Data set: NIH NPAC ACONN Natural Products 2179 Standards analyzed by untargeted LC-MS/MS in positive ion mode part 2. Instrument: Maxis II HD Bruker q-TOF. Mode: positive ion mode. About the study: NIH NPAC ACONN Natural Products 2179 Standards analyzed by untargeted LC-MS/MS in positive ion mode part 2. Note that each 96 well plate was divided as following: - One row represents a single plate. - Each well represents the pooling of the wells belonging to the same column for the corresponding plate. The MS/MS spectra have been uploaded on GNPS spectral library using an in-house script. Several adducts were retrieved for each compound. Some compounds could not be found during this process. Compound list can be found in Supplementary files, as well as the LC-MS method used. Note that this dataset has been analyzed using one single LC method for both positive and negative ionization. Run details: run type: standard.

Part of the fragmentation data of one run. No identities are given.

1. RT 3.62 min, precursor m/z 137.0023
mz,intensity
77.9881,32
78.9952,6
81.9896,4
86.0040,23
86.9509,11
86.9930,75
87.9259,6
95.0083,81
95.9988,100
100.9118,4
104.0158,46
108.0076,5
116.0057,17
120.9709,4

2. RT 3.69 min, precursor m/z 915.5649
mz,intensity
331.1598,8
332.1662,2
349.1688,100
350.1725,20
351.1745,3
367.1792,17
368.1817,2
623.3652,63
624.3677,19
625.3686,3

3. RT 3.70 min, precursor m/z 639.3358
mz,intensity
227.0507,4
278.0533,4
279.0648,4
279.0875,4
297.0793,10
315.1975,4
345.1167,7
347.1327,50
348.1344,18
349.1302,17
349.1890,4
365.1412,100
366.1477,8
639.3436,12

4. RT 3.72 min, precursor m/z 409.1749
mz,intensity
111.9871,5
128.9889,8
147.0400,5
203.0605,7
235.0927,6
237.0401,6
285.0500,5
299.1191,6
331.1631,13
332.1669,6
349.1256,5
349.1674,100
350.1847,20
367.1768,24

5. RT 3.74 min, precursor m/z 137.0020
mz,intensity
77.9862,16
86.0024,14
86.9196,5
86.9917,60
87.9987,14
95.0086,100
95.0502,6
95.9984,62
104.0149,33
105.0118,7
107.0023,8
108.0110,6
116.0077,7
125.0117,10

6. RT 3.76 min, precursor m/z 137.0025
mz,intensity
69.9836,5
76.9957,10
77.9870,47
81.8799,4
86.0049,14
86.9922,86
87.9269,7
95.0087,100
95.9976,81
100.9915,6
102.9524,8
104.0136,35
106.9994,6
116.0029,8

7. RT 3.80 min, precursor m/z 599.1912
mz,intensity
291.0184,4
401.1676,7
419.1776,43
420.1791,7
437.1900,46
438.1879,7
461.1725,22
479.1813,100
480.1859,16
481.1764,7
497.1850,4
521.1781,18
522.1817,7
539.1887,27

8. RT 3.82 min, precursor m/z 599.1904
mz,intensity
292.0342,4
401.1671,5
419.1802,39
420.1821,9
437.1921,34
438.1872,4
461.1713,18
479.1805,100
480.1855,16
481.1783,6
497.1800,4
521.1765,22
522.1843,5
539.1849,23

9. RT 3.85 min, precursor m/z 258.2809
mz,intensity
71.9504,16
79.0202,18
101.9490,100
119.9599,31
122.9440,23
134.9556,14
137.9700,21
155.9800,17
165.8852,12
168.9603,12
179.9672,31
197.9744,35
215.9844,19
258.2815,60

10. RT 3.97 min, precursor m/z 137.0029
mz,intensity
76.9954,9
77.9876,4
78.0136,8
86.0023,40
86.9911,65
87.1234,3
95.0091,100
95.9820,7
95.9987,38
97.0030,7
104.0153,37
116.0080,11
120.9575,3
125.0109,9

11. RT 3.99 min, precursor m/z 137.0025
mz,intensity
77.9713,7
77.9855,25
78.9859,8
86.0030,34
86.9915,100
87.9295,14
87.9877,8
87.9984,9
95.0094,83
95.9975,69
96.1218,7
104.0160,42
116.0118,18
125.0096,9

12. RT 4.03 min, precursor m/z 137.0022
mz,intensity
76.9976,15
77.9872,36
78.9735,8
86.0017,22
86.9914,96
87.8699,8
87.9967,23
91.9853,9
95.0089,96
95.9996,100
97.0034,12
99.9998,9
104.0163,78
125.0095,13
